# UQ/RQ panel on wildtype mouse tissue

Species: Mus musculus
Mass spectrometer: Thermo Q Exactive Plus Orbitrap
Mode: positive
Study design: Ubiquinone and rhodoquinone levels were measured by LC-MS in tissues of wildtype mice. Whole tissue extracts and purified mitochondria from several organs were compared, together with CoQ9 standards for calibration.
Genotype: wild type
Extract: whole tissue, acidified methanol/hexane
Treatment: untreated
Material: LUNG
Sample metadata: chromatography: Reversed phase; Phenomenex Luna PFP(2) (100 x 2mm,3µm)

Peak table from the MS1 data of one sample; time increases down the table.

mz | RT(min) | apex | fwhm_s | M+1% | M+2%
793.569 | 0.48 | 1.6e4 | 4 | - | -
644.498 | 0.48 | 1.6e4 | 3 | 42 | -
703.532 | 0.48 | 1.4e4 | 3 | - | -
634.456 | 0.48 | 2.3e4 | 4 | 47 | -
616.466 | 0.48 | 1.3e4 | 3 | - | -
608.386 | 0.48 | 2.1e4 | 2 | 31 | -
696.439 | 0.48 | 1.6e4 | 2 | - | -
652.413 | 0.49 | 1.8e4 | 1 | 37 | -
838.538 | 0.49 | 1.9e4 | 3 | - | -
708.502 | 0.62 | 1.6e4 | 3 | 47 | -
838.543 | 0.62 | 1.4e4 | 2 | - | -
782.571 | 0.63 | 1.3e4 | 9 | - | -
812.619 | 0.63 | 1.3e4 | 6 | - | -
813.697 | 0.65 | 1.5e4 | 17 | - | -
791.563 | 0.65 | 3.5e4 | 17 | - | -
789.637 | 0.65 | 2.4e4 | 11 | - | -
806.572 | 0.65 | 1.8e4 | 95 | - | -
634.454 | 0.66 | 1.5e4 | 22 | - | -
837.560 | 0.67 | 2.2e4 | 7 | - | -
616.465 | 0.67 | 1.7e4 | 3 | 40 | -
889.574 | 0.67 | 1.5e4 | 79 | - | -
838.541 | 0.67 | 1.4e4 | 2 | - | -
888.569 | 0.69 | 2.9e4 | 153 | - | -
604.289 | 0.72 | 1.4e4 | 5 | - | -
766.549 | 0.72 | 1.5e4 | 11 | - | -
880.595 | 0.73 | 1.4e4 | 10 | 67 | -
910.550 | 0.75 | 1.7e4 | 39 | - | -
906.602 | 0.75 | 2.6e4 | 22 | 30 | -
833.439 | 0.76 | 1.3e4 | 3 | - | -
844.696 | 0.79 | 1.3e4 | 1 | - | -
812.618 | 0.79 | 1.4e4 | 2 | - | -
836.557 | 0.80 | 3.8e4 | 2 | - | -
844.695 | 0.82 | 1.3e4 | 3 | - | -
766.547 | 0.84 | 1.4e4 | 9 | - | -
610.185 | 0.84 | 2.0e4 | 106 | - | -
840.571 | 0.86 | 2.2e4 | 4 | - | -
789.637 | 0.86 | 2.3e4 | 5 | - | -
838.557 | 0.88 | 1.9e4 | 1 | - | -
688.582 | 0.88 | 1.8e4 | 2 | - | -
838.543 | 0.90 | 1.4e4 | 4 | - | -
812.537 | 0.92 | 2.0e4 | 25 | - | -
816.714 | 0.95 | 1.4e4 | 7 | - | -
836.601 | 0.96 | 3.7e4 | 1 | - | -
820.605 | 0.96 | 1.7e4 | 3 | 48 | -
776.574 | 0.98 | 2.9e4 | 3 | 47 | 16
838.539 | 1.00 | 1.3e4 | 5 | - | -
766.547 | 1.01 | 1.7e4 | 24 | - | -
722.504 | 1.02 | 1.4e4 | 5 | - | -
812.537 | 1.05 | 1.9e4 | 17 | - | -
634.455 | 1.08 | 1.6e4 | 9 | 47 | -
746.571 | 1.10 | 1.4e4 | 6 | 42 | -
702.537 | 1.13 | 1.9e4 | 4 | 65 | 35
836.557 | 1.15 | 3.9e4 | 1 | - | -
838.540 | 1.16 | 1.3e4 | 3 | - | -
658.512 | 1.16 | 2.8e4 | 3 | 40 | -
604.538 | 1.17 | 1.7e4 | 169 | - | -
838.536 | 1.20 | 1.4e4 | 1 | - | -
614.486 | 1.22 | 3.7e4 | 3 | 40 | -
848.628 | 1.26 | 1.5e4 | 5 | 57 | -
838.560 | 1.26 | 1.4e4 | 2 | - | -
816.713 | 1.26 | 1.3e4 | 3 | - | -
804.605 | 1.29 | 1.5e4 | 3 | 46 | -
762.601 | 1.34 | 3.1e4 | 190 | 37 | -
766.547 | 1.36 | 1.3e4 | 26 | - | -
812.538 | 1.37 | 1.9e4 | 64 | - | -
816.714 | 1.40 | 1.3e4 | 4 | - | -
906.602 | 1.46 | 1.6e4 | 40 | - | -
813.697 | 1.53 | 1.6e4 | 38 | - | -
774.597 | 1.57 | 1.6e4 | 4 | - | -
816.714 | 1.58 | 1.3e4 | 4 | - | -
730.569 | 1.62 | 1.6e4 | 4 | - | -
657.204 | 1.64 | 2.6e4 | 9 | - | -
838.538 | 1.66 | 1.4e4 | 6 | - | -
686.541 | 1.69 | 1.9e4 | 3 | - | -
813.696 | 1.73 | 1.4e4 | 3 | 67 | -
642.516 | 1.76 | 2.1e4 | 5 | - | -
838.540 | 1.78 | 1.3e4 | 1 | - | -
889.575 | 1.94 | 1.3e4 | 6 | 36 | -
813.696 | 1.95 | 1.6e4 | 31 | - | -
838.539 | 1.99 | 1.3e4 | 1 | - | -
836.556 | 2.03 | 3.8e4 | 6 | - | -
708.500 | 2.04 | 1.6e4 | 57 | - | -
766.547 | 2.05 | 1.4e4 | 24 | - | -
813.682 | 2.07 | 1.5e4 | 1 | - | -
906.603 | 2.10 | 1.5e4 | 4 | - | -
836.556 | 2.16 | 3.7e4 | 9 | - | -
708.504 | 2.19 | 1.7e4 | 2 | - | -
813.697 | 2.29 | 1.6e4 | 1 | - | -
889.576 | 2.32 | 1.4e4 | 29 | - | -
760.222 | 2.34 | 1.3e4 | 129 | - | -
629.550 | 2.37 | 2.3e4 | 149 | - | -
768.557 | 2.40 | 1.3e4 | 72 | - | -
813.695 | 2.40 | 1.4e4 | 6 | - | -
813.695 | 2.41 | 1.4e4 | 4 | - | -
816.713 | 2.48 | 1.3e4 | 5 | - | -
813.694 | 2.49 | 1.4e4 | 1 | - | -
838.538 | 2.50 | 1.3e4 | 2 | - | -
812.535 | 2.51 | 2.0e4 | 16 | - | -
836.556 | 2.52 | 3.7e4 | 22 | - | -
766.547 | 2.52 | 1.3e4 | 30 | - | -
